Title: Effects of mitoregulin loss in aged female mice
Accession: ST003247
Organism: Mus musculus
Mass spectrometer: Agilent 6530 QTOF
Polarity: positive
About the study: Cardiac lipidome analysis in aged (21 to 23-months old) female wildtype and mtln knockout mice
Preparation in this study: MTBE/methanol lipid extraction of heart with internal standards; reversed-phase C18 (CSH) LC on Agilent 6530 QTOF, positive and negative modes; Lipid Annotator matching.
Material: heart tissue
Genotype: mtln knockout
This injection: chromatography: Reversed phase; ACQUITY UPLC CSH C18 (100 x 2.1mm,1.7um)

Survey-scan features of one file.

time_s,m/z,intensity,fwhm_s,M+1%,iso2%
870,1030.886,6.7e3,6,69,-
870,261.132,6.6e3,33,13,-
870,983.861,4.8e3,5,-,-
870,1044.055,1.7e3,5,80,-
871,921.805,1.9e4,4,-,-
871,886.824,1.4e4,7,60,-
871,848.778,4.9e3,27,-,-
871,939.791,2.7e3,4,-,-
872,1038.944,1.0e4,7,73,-
872,813.703,2.5e3,22,-,-
872,752.568,1.8e3,33,-,-
873,1050.946,5.0e3,9,78,-
873,1064.959,4.6e3,6,68,31
873,680.484,3.6e3,37,44,-
873,1009.888,2.3e3,6,-,-
873,835.604,2.0e3,7,-,-
873,968.865,1.8e4,6,67,-
873,663.456,3.0e3,28,-,-
873,792.778,2.8e3,4,-,-
873,1076.958,2.5e3,4,76,33
873,1090.971,2.1e3,5,-,-
873,1021.929,1.9e3,4,-,-
873,837.713,1.8e3,10,-,-
873,617.915,1.8e3,21,51,-
873,766.579,1.8e3,16,-,-
875,992.874,6.5e3,8,72,-
875,1018.895,3.1e3,6,74,-
875,857.759,6.9e3,5,62,23
876,925.771,1.3e4,6,68,-
877,951.785,6.2e3,4,-,-
877,1062.892,5.3e3,4,86,-
877,1064.922,2.3e3,3,-,-
877,605.554,1.8e3,4,-,-
878,1026.946,2.5e4,7,74,-
878,1088.911,2.0e3,4,96,-
878,1040.962,1.9e4,9,75,-
878,912.834,1.5e4,9,51,-
878,750.562,6.8e3,37,-,-
879,994.886,5.1e3,14,73,-
879,808.769,2.3e3,17,-,-
880,1006.886,2.0e4,6,75,-
880,1052.961,6.5e3,9,68,-
880,840.738,1.8e3,12,-,-
880,836.811,2.5e4,4,57,22
880,866.819,1.1e4,5,-,-
880,1032.903,9.6e3,6,77,-
880,867.803,8.9e3,5,-,-
880,810.790,6.0e3,4,55,-
880,1076.945,2.9e3,4,73,-
880,827.727,2.8e3,19,61,-
880,815.720,2.7e3,23,58,-
880,839.747,2.5e3,7,-,-
880,664.457,1.9e3,31,-,-
880,1065.961,1.9e3,5,-,-
881,1066.975,5.6e3,9,78,-
881,841.747,4.5e3,12,63,-
881,868.795,4.3e3,9,-,-
881,865.785,3.2e3,6,-,-
881,1090.974,2.4e3,4,70,-
881,830.765,1.9e3,21,-,-
882,888.843,1.9e4,6,65,-
882,1008.903,1.8e4,7,66,-
882,898.790,9.7e3,33,-,-
882,834.605,4.2e3,34,-,-
882,873.780,3.5e3,7,-,-
883,548.505,1.2e4,31,40,13
883,829.746,2.7e3,31,-,-
883,794.783,2.6e3,3,-,-
883,792.562,2.2e3,33,-,-
883,819.778,2.1e3,4,-,-
883,793.743,2.1e3,14,-,-
883,795.776,1.9e3,3,-,-
883,647.461,1.3e4,32,48,14
883,914.857,9.7e3,9,66,46
883,1034.923,9.1e3,10,72,-
883,996.901,6.6e3,9,70,-
883,1078.980,3.2e3,10,66,-
883,1445.165,2.5e3,4,91,56
883,1093.992,2.3e3,12,-,-
883,1074.978,2.2e3,5,-,-
883,818.784,1.9e3,4,-,-
884,938.854,2.0e4,5,61,-
884,1179.035,4.5e3,7,75,-
884,1020.909,4.0e3,14,87,-
884,1048.962,3.6e3,7,79,-
884,1061.956,2.3e3,9,-,-
884,854.766,2.2e3,8,-,-
884,1153.026,2.2e3,7,78,-
885,950.912,1.4e4,4,66,-
885,937.833,1.3e4,4,-,-
885,764.577,1.0e4,33,-,-
885,911.816,9.8e3,5,-,-
885,1090.929,8.3e3,4,87,-
885,883.809,4.8e3,3,-,-
885,1022.927,4.1e3,11,-,-
885,885.800,4.0e3,17,-,-
885,843.755,3.4e3,17,-,-
885,927.810,3.0e3,6,-,-
885,886.815,3.0e3,12,-,-
885,1178.038,2.0e3,3,-,-
